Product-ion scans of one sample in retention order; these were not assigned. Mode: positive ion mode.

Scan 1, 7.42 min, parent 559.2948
#M/Z;rel_int
107.0088;3
142.9401;15
243.1178;3
257.1087;3
263.1562;3
385.2760;4
439.3454;5
455.3336;6
479.3308;5
495.1527;4
495.1881;3
557.3443;6
557.3929;3
559.2879;100

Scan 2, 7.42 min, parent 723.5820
#M/Z;rel_int
145.1013;6
301.2007;6
364.2732;8
367.2806;71
368.2859;16
369.2859;8
377.2843;6
379.2805;100
380.2812;39
381.2907;7
649.7866;6
655.4548;6
683.4525;6
721.3160;8

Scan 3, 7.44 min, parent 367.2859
#M/Z;rel_int
110.9739;6
138.9766;7
140.0733;6
150.0304;7
158.1192;7
171.1315;6
199.0105;6
215.0324;7
224.0506;6
323.1676;7
334.2535;6
343.1761;7
364.2909;6
365.1354;100

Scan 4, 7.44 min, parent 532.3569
#M/Z;rel_int
123.0830;6
133.0963;8
183.0972;5
239.1477;5
314.2294;6
397.2693;13
398.2747;5
435.3697;100
436.3716;29
437.3729;7
452.3905;31
453.3956;15
529.3511;15
530.3520;14

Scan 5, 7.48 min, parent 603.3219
#M/Z;rel_int
142.9381;84
195.0596;68
221.0757;38
239.0857;40
325.2122;91
326.2223;42
334.1599;65
337.2026;95
435.3094;43
479.3339;47
483.3657;100
499.3616;72
524.4554;40
601.4014;56

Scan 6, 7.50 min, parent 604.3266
#M/Z;rel_int
142.9372;21
195.0592;7
221.0822;9
239.0895;7
325.2036;7
347.2537;5
435.3051;9
455.3214;6
479.3190;7
483.3647;26
484.3727;13
499.3656;12
524.4550;14
604.3190;100

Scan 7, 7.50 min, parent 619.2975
#M/Z;rel_int
171.0117;73
192.9098;56
230.1457;62
307.1886;100
325.2022;60
344.2257;65
351.1415;52
524.4371;79
540.4485;77
541.4411;69
576.4367;75
578.4019;60
616.4101;54
617.4091;65

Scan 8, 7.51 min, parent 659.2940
#M/Z;rel_int
146.0920;6
177.1091;8
221.1323;5
227.1006;6
307.1853;6
313.2119;12
314.2102;7
325.2066;9
578.3974;17
614.4022;7
656.3726;6
657.4418;6
657.5167;6
659.2852;100

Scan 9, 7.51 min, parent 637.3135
#M/Z;rel_int
100.0895;9
147.1180;23
163.0131;12
186.1333;9
199.1000;8
223.2075;9
337.0194;22
369.2442;8
393.0853;9
501.3698;17
581.2382;21
582.2505;16
635.4692;14
637.3049;100

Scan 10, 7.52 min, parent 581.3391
#M/Z;rel_int
113.0781;4
177.1126;4
210.0441;5
262.2602;6
310.3084;4
313.2106;19
314.2271;7
501.3771;100
502.3775;31
503.3846;11
578.3663;5
578.4141;4
579.3322;5
579.3838;11

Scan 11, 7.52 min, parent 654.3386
#M/Z;rel_int
141.0666;10
147.1152;24
293.1873;9
313.2059;22
325.2020;18
337.0215;39
338.0207;10
393.0866;25
581.2296;14
582.2333;12
637.3049;100
638.3109;34
651.4278;16
651.4782;9

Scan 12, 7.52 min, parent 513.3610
#M/Z;rel_int
214.9623;12
217.1202;13
309.2799;13
326.2793;12
353.2422;12
355.2599;16
371.2578;28
381.2816;15
397.2690;19
439.2750;13
455.3141;27
510.3611;13
511.3456;19
513.3533;100

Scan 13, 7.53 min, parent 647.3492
#M/Z;rel_int
142.9386;5
193.0439;3
239.0869;6
243.1159;3
265.1001;6
283.1061;4
287.1440;4
325.2084;5
347.2451;3
527.3926;13
528.3958;6
567.3860;4
568.4825;3
647.3406;100

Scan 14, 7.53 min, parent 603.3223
#M/Z;rel_int
105.0667;4
142.9363;5
195.0567;6
239.0915;5
263.2301;4
265.1011;5
285.2828;4
308.1442;4
391.2728;4
479.3857;5
483.3608;10
523.4188;7
524.4321;7
603.3142;100

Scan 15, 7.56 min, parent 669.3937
#M/Z;rel_int
225.1215;4
283.2617;38
284.2666;16
313.2748;4
367.2108;4
545.4102;10
546.4056;7
569.4551;4
586.4861;5
589.4280;100
590.4316;47
653.4813;6
665.4224;4
667.3905;4

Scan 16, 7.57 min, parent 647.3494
#M/Z;rel_int
141.1126;6
142.9387;6
237.0648;4
239.0863;9
283.1079;5
527.3943;20
528.3928;6
543.3835;7
567.3885;6
567.4461;5
568.4653;5
625.4220;4
645.4402;5
647.3404;100

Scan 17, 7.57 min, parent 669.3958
#M/Z;rel_int
125.0983;7
133.0825;10
153.1292;6
283.2621;32
545.4059;7
568.4536;10
585.4750;8
586.4748;12
589.4276;100
590.4271;37
591.4320;9
594.0952;9
653.4778;10
654.4855;8

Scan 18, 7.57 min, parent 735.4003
#M/Z;rel_int
117.1135;5
173.1608;5
221.1636;5
255.2344;5
265.1596;5
310.1965;5
615.4437;21
616.4504;13
617.4522;6
634.4545;20
635.4653;11
655.4494;6
701.4031;5
735.3948;100

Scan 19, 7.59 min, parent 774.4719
#M/Z;rel_int
140.0756;6
205.1003;6
232.0075;6
251.1219;6
283.1238;6
358.2822;6
589.5872;6
643.4919;6
659.4707;10
673.5213;10
674.5372;7
677.4823;100
678.4806;41
679.4859;6

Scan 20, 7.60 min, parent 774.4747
#M/Z;rel_int
677.4804;100
678.4843;41
679.4889;10

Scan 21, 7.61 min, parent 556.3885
#M/Z;rel_int
137.1357;5
153.0898;5
205.1629;5
247.1177;8
282.2100;7
283.2274;7
294.2231;5
301.2103;100
302.2127;26
303.2211;7
311.9952;5
515.3237;5
553.3568;5
554.5018;11

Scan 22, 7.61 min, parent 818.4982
#M/Z;rel_int
133.0870;8
153.0971;8
251.1942;8
301.2127;8
359.2122;8
402.1201;9
703.5088;10
718.6052;11
721.5070;100
722.5050;53
723.5109;12
725.4935;8
786.5425;8
801.4722;8

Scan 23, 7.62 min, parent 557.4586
#M/Z;rel_int
301.2113;100
302.2139;27
322.1848;4
327.1366;5
555.5109;6

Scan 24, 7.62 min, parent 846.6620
#M/Z;rel_int
115.1083;10
231.1958;11
295.1929;10
313.2045;18
331.2110;10
333.2183;9
551.4321;22
552.4386;11
569.4340;8
721.5029;12
765.5247;8
807.9848;9
843.4856;8
846.6494;100

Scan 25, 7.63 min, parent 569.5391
#M/Z;rel_int
119.0839;89
175.1180;51
188.1242;47
251.1944;43
260.1556;43
275.1223;43
296.1901;47
307.1715;47
324.2198;66
331.2216;45
344.1837;100
344.2465;57
551.5159;47
567.3597;79

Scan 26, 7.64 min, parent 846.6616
#M/Z;rel_int
115.1148;7
173.1510;13
174.1548;5
231.1929;19
289.2390;7
295.1927;7
313.2064;7
331.2159;11
465.3376;6
551.4225;6
589.4814;5
829.6423;7
830.6011;9
846.6504;100

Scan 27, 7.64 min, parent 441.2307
#M/Z;rel_int
117.0749;42
135.1155;38
148.1176;30
161.1335;54
173.1243;30
188.1281;67
193.1034;33
200.1291;61
206.1382;33
217.1987;38
218.1515;48
229.2090;38
271.1762;39
439.3199;100

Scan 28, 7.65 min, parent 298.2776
#M/Z;rel_int
103.0712;7
109.1053;7
111.0808;9
123.1183;7
125.0914;9
131.0856;8
137.1369;11
185.1529;9
206.1753;7
239.2368;18
257.2452;100
258.2502;37
259.2587;8
275.2583;53

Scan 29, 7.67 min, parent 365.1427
#M/Z;rel_int
121.0971;80
131.0013;84
173.1112;96
307.2204;80
326.2292;76
345.1989;76
347.2573;100
351.3021;76
363.2178;88
363.2957;60

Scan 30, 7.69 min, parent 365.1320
#M/Z;rel_int
123.1182;6
227.0378;4
249.2225;5
269.1434;5
305.2510;4
345.2763;5
348.3234;5
365.1370;100

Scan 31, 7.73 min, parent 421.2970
#M/Z;rel_int
111.0786;7
150.9865;7
162.9632;7
191.1055;7
195.1292;9
339.2791;9
340.2959;6
381.2849;8
404.3160;7
405.3516;17
419.2427;6
419.2753;6
419.3410;9
421.2913;100

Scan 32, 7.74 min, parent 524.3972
#M/Z;rel_int
125.0983;76
133.1041;49
143.1062;82
175.1443;55
203.1744;100
229.1968;69
265.2469;53
273.2590;51
298.2044;63
332.8336;51
489.3585;57
490.3464;55
521.2128;98
521.3479;73

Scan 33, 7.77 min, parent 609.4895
#M/Z;rel_int
115.9760;6
227.1368;6
279.1205;6
295.1893;13
326.2336;6
327.2256;100
328.2305;36
339.2116;6
345.2470;6
367.3279;6
595.5601;7
606.3210;6
607.3995;12
607.4369;7

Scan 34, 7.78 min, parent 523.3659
#M/Z;rel_int
125.0958;4
138.1295;4
143.1064;6
155.1757;4
247.1493;4
283.1812;7
285.2792;8
299.2097;4
309.2774;5
479.3930;14
480.3857;5
521.2191;5
521.3470;18
523.3595;100

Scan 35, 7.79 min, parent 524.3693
#M/Z;rel_int
131.0902;19
136.0786;13
137.1359;14
173.1296;13
177.1102;13
184.0158;13
193.1643;18
283.1712;29
283.2713;15
351.2203;15
479.3895;24
521.3488;48
522.3593;17
524.3658;100

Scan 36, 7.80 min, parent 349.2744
#M/Z;rel_int
151.0967;8
266.1415;8
271.2580;8
318.2848;10
338.1760;8
347.1772;8
347.2239;5
347.2562;11
349.2711;100

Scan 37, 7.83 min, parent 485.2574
#M/Z;rel_int
117.0705;3
139.0750;3
142.9378;3
166.9234;2
167.0364;2
191.1137;2
197.1468;3
216.1942;3
227.1276;2
299.2438;3
421.8316;3
482.3672;5
483.3745;10
485.2508;100

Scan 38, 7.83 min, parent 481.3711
#M/Z;rel_int
107.9681;7
133.0844;8
193.0833;8
239.1489;19
255.2248;9
327.2317;8
383.3104;14
427.3430;8
435.3627;27
465.4102;9
478.3156;11
479.2352;8
479.3423;26
481.3648;100

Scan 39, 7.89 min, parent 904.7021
#M/Z;rel_int
123.0454;5
149.0287;6
173.1524;21
175.1347;5
229.0041;4
231.1970;6
232.2017;5
233.1748;6
289.2399;7
347.2816;7
454.8212;4
888.6815;9
902.6680;8
904.6917;100

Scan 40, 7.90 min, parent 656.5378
#M/Z;rel_int
116.0851;5
133.0862;15
151.1526;5
177.1134;5
221.1370;6
313.3082;12
314.3220;5
369.2607;6
383.2501;5
387.2707;5
415.2516;5
639.4991;40
640.5076;11
656.5317;100

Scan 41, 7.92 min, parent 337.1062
#M/Z;rel_int
237.1596;8
254.9199;8
255.8667;8
335.2154;6
335.2681;8
337.1042;100

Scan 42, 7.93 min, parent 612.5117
#M/Z;rel_int
131.0719;3
133.0847;6
177.0862;4
177.1106;7
221.1375;8
353.2207;4
357.3412;8
371.2275;6
372.2341;5
595.4772;41
596.4817;10
597.4927;8
610.4695;5
612.5032;100

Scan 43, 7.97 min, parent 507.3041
#M/Z;rel_int
119.0882;8
133.0802;8
133.1038;9
147.1199;9
155.1854;9
238.2233;9
249.2005;9
266.2029;9
386.2412;9
427.3409;100
428.3467;28
429.3364;11
464.2528;9
485.8073;19

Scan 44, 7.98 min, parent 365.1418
#M/Z;rel_int
115.1146;43
130.0767;43
142.9895;54
149.0110;54
201.0742;43
243.0980;87
249.1408;48
321.1675;41
343.2436;46
363.2477;46
363.2838;100

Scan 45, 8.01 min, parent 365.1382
#M/Z;rel_int
130.0744;5
149.0265;5
227.9553;5
241.1921;5
285.2352;6
318.9126;7
321.1676;6
362.9107;5
363.2511;4
363.2778;4
365.1334;100

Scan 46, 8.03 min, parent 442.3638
#M/Z;rel_int
96.0536;22
105.0688;26
127.1099;21
149.1258;22
159.1182;23
161.1309;32
162.9048;27
187.1465;21
203.1858;28
220.8672;22
328.2468;31
356.9100;21
433.1853;29
442.3572;100

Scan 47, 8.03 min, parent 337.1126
#M/Z;rel_int
109.1011;84
115.0827;88
141.1129;76
219.1745;96
228.1175;84
279.2705;100
297.2730;76
335.1858;56

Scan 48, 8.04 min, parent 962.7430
#M/Z;rel_int
115.1083;9
143.1084;5
173.1534;16
231.1960;10
233.1871;5
385.2417;5
393.2000;5
463.3581;5
573.3106;6
600.1923;5
737.4794;5
922.0031;9
945.7189;7
962.7344;100

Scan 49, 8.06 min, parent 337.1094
#M/Z;rel_int
153.0899;100
173.0955;79
219.8815;79
237.2272;96
279.2733;62
335.1300;79
335.2139;88

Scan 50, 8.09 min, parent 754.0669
#M/Z;rel_int
115.1105;36
155.1260;17
174.1573;12
233.1722;15
291.1891;10
487.9413;12
496.3831;12
617.9637;12
714.0899;10
743.0490;16
751.5694;100
752.0737;55
752.1484;10
752.4744;11

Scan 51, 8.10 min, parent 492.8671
#M/Z;rel_int
115.1103;22
173.1526;56
214.1518;29
231.1974;25
243.1781;49
272.1992;26
429.2797;24
449.3734;23
481.8691;46
482.3794;31
482.8765;32
484.3498;65
490.3846;65
492.8639;100

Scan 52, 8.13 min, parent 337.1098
#M/Z;rel_int
95.0875;83
107.0878;60
177.1231;54
179.1797;57
195.1368;51
205.1572;66
217.0368;69
233.0443;71
249.8914;69
299.2643;60
305.1745;54
329.2018;60
335.1950;51
335.2976;100

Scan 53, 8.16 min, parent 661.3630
#M/Z;rel_int
156.0658;7
210.1133;7
246.1716;6
294.1889;7
309.1305;9
311.2196;6
323.2446;6
426.3269;6
490.2229;6
497.3845;6
541.4065;18
581.4157;6
617.8151;6
661.3586;100

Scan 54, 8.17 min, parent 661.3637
#M/Z;rel_int
139.0047;8
142.9396;12
177.1127;8
221.1599;8
228.1866;8
384.1850;8
405.3001;8
439.2437;9
538.4969;9
541.2316;9
541.4171;12
650.9791;15
659.5007;9
661.3565;100

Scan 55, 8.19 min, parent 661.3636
#M/Z;rel_int
95.0450;9
112.0930;7
125.9381;9
133.0894;11
142.9383;10
151.1063;7
467.3640;8
524.8287;8
541.4055;17
542.4125;28
581.4733;13
584.3469;9
653.9489;9
661.3589;100

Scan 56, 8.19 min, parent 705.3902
#M/Z;rel_int
109.0658;6
184.0022;6
265.0981;6
319.1615;7
321.2819;7
363.2368;7
365.1280;6
493.3405;7
505.4875;6
585.4310;28
586.4318;13
587.4335;9
702.6500;6
705.3810;100

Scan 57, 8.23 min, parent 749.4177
#M/Z;rel_int
115.1116;23
184.1020;21
196.0625;24
249.2163;22
269.7179;21
271.1663;22
272.2001;22
496.3390;28
629.4547;100
630.4366;28
647.4650;24
648.4740;46
649.4764;41
743.0837;25

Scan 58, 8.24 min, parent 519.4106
#M/Z;rel_int
115.1138;14
173.1523;36
231.1980;25
233.1733;18
243.1739;21
269.7204;23
272.1975;14
510.8964;100
511.3981;52
511.8905;29
513.3692;35
513.8732;56
514.8861;14
519.4036;60

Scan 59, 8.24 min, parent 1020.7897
#M/Z;rel_int
117.0940;3
173.1530;4
175.1314;4
231.1903;4
287.9649;5
309.2202;6
319.2750;4
405.3232;5
510.4072;5
529.3824;5
1003.7228;4
1004.7346;4
1011.1312;4
1020.7746;100

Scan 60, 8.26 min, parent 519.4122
#M/Z;rel_int
115.1099;22
173.1534;43
231.1948;19
243.1741;12
269.7246;23
289.2405;11
298.7405;16
328.2601;12
510.8936;100
511.3951;51
511.8940;30
513.3709;39
513.8726;24
519.4051;80

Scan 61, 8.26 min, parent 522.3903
#M/Z;rel_int
173.1540;63
214.1548;27
269.7177;29
510.8894;88
511.3956;81
511.8915;31
512.3965;35
513.3697;49
513.8739;68
514.3784;43
519.4055;62
519.9081;37
520.4083;32
522.3851;100

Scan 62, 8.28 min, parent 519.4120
#M/Z;rel_int
115.1126;19
173.1537;23
175.1327;11
231.1945;15
243.1803;14
269.7170;11
327.7632;12
510.8926;100
511.3915;43
511.8920;21
513.3688;38
513.8715;15
514.3752;10
519.4047;44

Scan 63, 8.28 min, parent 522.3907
#M/Z;rel_int
115.1129;32
173.1522;48
185.1340;27
243.1742;49
269.7191;24
270.2277;20
510.8874;100
511.3958;64
511.8946;31
513.3688;76
513.8728;54
514.3809;28
519.4052;44
520.4011;20

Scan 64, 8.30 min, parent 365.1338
#M/Z;rel_int
174.9891;5
194.9283;5
303.8286;5
365.1356;100

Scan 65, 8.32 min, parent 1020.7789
#M/Z;rel_int
173.0877;11
173.1460;13
231.1937;8
233.1717;8
234.1719;7
244.8666;10
253.0381;9
294.9468;8
349.2519;9
441.8269;8
649.3661;10
737.5284;8
775.5973;13
1020.7766;100

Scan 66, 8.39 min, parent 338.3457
#M/Z;rel_int
95.0851;16
109.1074;13
114.1293;13
128.1068;14
139.1126;15
170.1653;14
184.1668;21
265.2406;14
276.2679;14
282.2830;16
303.3071;14
321.2855;15
321.3163;41
338.3436;100

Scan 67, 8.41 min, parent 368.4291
#M/Z;rel_int
112.1226;8
136.0601;8
141.1107;8
251.0088;8
277.1710;7
295.0562;9
323.1486;7
365.1344;5
366.1398;47
366.4117;10
368.4250;100

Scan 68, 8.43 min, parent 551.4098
#M/Z;rel_int
173.1541;31
270.2211;22
272.1999;21
299.2324;21
539.4896;19
539.9123;68
540.4136;47
542.3926;79
542.8875;68
548.4230;57
548.5010;50
548.9223;96
549.4307;72
551.4074;100

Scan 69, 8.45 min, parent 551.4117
#M/Z;rel_int
115.1124;27
173.1527;37
214.1563;17
231.1963;28
539.9119;44
540.4174;74
540.9160;28
541.4128;22
542.3926;75
542.8903;30
548.4264;52
548.9288;58
549.4283;22
551.4078;100

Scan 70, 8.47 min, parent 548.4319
#M/Z;rel_int
115.1096;8
117.0924;9
173.1540;23
231.1958;17
233.1767;10
243.1728;8
269.7174;8
539.9152;90
540.4155;71
540.9140;26
542.3873;36
542.8898;18
543.3925;9
548.4256;100

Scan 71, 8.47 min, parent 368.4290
#M/Z;rel_int
116.9716;5
129.9997;7
135.0069;5
192.9459;6
198.8702;5
200.9870;6
201.0068;6
240.9623;5
244.0894;5
317.2428;5
325.8344;6
365.1368;9
366.1390;15
368.4244;100

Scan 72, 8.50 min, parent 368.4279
#M/Z;rel_int
141.1139;4
147.1123;3
157.0634;3
201.9944;3
207.0639;3
222.9254;3
223.1095;3
231.2117;3
233.1536;3
243.1149;3
327.9045;4
333.2762;3
366.1389;24
368.4242;100

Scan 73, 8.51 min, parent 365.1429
#M/Z;rel_int
107.9685;88
141.1600;88
149.0214;88
177.1179;96
192.1458;79
193.9800;83
243.0994;83
247.1740;92
285.8164;83
319.2891;100
363.2062;88

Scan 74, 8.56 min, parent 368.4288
#M/Z;rel_int
96.0556;3
130.9877;4
153.9817;3
219.2012;3
283.1403;2
311.2025;3
366.1377;22
368.4250;100

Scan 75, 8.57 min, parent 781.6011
#M/Z;rel_int
115.1121;29
117.0921;22
159.1334;18
173.1534;41
174.1582;19
231.1985;20
233.1770;25
311.2691;20
337.1004;23
431.2802;21
474.3401;20
555.3561;26
772.0745;25
781.5966;100

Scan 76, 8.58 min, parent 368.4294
#M/Z;rel_int
125.1295;2
135.0808;2
142.9849;2
150.0670;3
165.1635;3
186.0060;2
198.8787;2
282.9500;2
306.1516;2
324.3288;2
326.8820;2
366.1367;23
368.4250;100

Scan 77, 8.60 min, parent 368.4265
#M/Z;rel_int
97.0949;4
120.9790;3
122.1188;3
154.9725;3
158.9653;3
192.0852;3
202.1782;3
223.1542;4
247.2367;3
252.1280;4
324.3181;5
329.1552;3
366.1415;20
368.4239;100

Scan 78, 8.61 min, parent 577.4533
#M/Z;rel_int
115.0742;9
115.1124;12
173.1604;14
231.1990;15
298.7399;20
356.7787;10
405.3242;10
505.3444;9
568.9335;65
569.4332;40
569.9437;16
571.4182;12
571.9168;11
577.4481;100

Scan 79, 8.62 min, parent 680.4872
#M/Z;rel_int
251.0480;12
307.1112;15
327.0793;38
365.1244;12
383.1408;24
384.1540;15
385.1508;16
439.1986;35
495.2670;17
496.2697;13
608.3956;13
661.6740;12
663.4525;100
664.4571;38

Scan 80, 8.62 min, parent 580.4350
#M/Z;rel_int
115.1105;15
117.0902;23
173.1557;17
338.1065;11
564.0857;11
568.9278;28
569.4378;47
569.9398;13
571.4115;21
572.4127;15
577.4485;47
577.9511;100
578.4475;38
580.4280;91

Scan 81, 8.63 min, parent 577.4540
#M/Z;rel_int
115.1119;7
173.1533;9
174.1564;6
175.1438;6
233.1744;8
269.7207;8
327.7643;7
328.2740;5
568.9333;57
569.4349;23
569.9389;13
571.4115;16
571.9117;6
577.4484;100

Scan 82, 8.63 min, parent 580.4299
#M/Z;rel_int
115.1125;21
173.1559;40
231.1947;17
232.2004;12
568.9334;46
569.4330;58
569.9398;26
571.4122;18
571.9180;19
573.4167;13
577.4451;100
577.9503;77
578.4484;57
580.4222;89

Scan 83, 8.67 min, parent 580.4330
#M/Z;rel_int
115.1113;11
117.0902;6
173.1540;24
269.7180;8
298.7393;9
568.9364;37
569.4362;45
569.9353;15
571.4120;16
571.9153;9
577.4495;75
577.9499;100
578.4500;33
580.4267;94

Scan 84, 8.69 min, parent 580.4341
#M/Z;rel_int
115.1116;14
173.1537;34
231.1950;12
269.7170;11
568.9328;28
569.4397;41
569.9402;11
571.4121;25
571.9110;15
572.4183;11
577.4473;57
577.9481;70
578.4505;47
580.4260;100

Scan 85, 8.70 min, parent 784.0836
#M/Z;rel_int
115.0757;7
117.0870;7
173.1546;20
175.1323;8
231.1884;7
337.1057;7
365.1357;7
369.2751;7
775.0569;8
780.5950;93
781.0977;100
781.5972;80
782.0971;42
784.0767;38

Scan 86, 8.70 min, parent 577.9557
#M/Z;rel_int
115.1126;17
116.1152;7
117.0918;12
173.1542;17
175.1341;9
231.1950;12
301.2217;7
327.7570;8
568.9319;82
569.4329;40
569.9362;18
571.4105;22
571.9184;12
577.9470;100

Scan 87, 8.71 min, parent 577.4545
#M/Z;rel_int
115.1118;17
117.0903;8
173.1532;20
233.1782;5
269.7205;10
298.7408;8
301.2195;5
568.9325;41
569.4391;27
569.9360;12
570.4305;6
571.4098;14
571.9121;10
577.4476;100

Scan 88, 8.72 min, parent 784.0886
#M/Z;rel_int
115.1130;11
117.0910;8
173.1544;18
175.1318;12
231.2043;8
269.7166;5
368.2557;5
487.3243;6
772.0664;7
775.0270;5
780.5923;69
781.0971;100
781.5972;66
782.0919;27

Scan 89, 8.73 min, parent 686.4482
#M/Z;rel_int
117.0943;24
121.0403;22
241.1137;26
333.2041;19
333.8867;18
370.2310;21
459.8772;19
565.6691;20
665.4622;26
666.4712;33
668.8279;22
671.6691;18
683.6607;21
686.4393;100

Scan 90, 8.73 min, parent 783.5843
#M/Z;rel_int
115.1119;9
173.1526;16
175.1261;7
231.1942;5
233.1715;5
289.2325;9
290.2414;7
489.3500;5
772.0812;5
780.0801;5
780.5941;100
781.0950;87
781.6000;49
783.5735;58

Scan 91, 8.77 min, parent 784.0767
#M/Z;rel_int
115.1135;8
117.0908;8
173.1536;34
231.1962;8
233.1738;10
503.3491;8
603.5363;8
772.5766;15
773.0717;9
780.5951;71
781.0952;100
781.5950;70
782.0911;24
784.0771;59

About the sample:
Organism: Homo sapiens
Instrument: maXis
Material: skin swab
Dataset: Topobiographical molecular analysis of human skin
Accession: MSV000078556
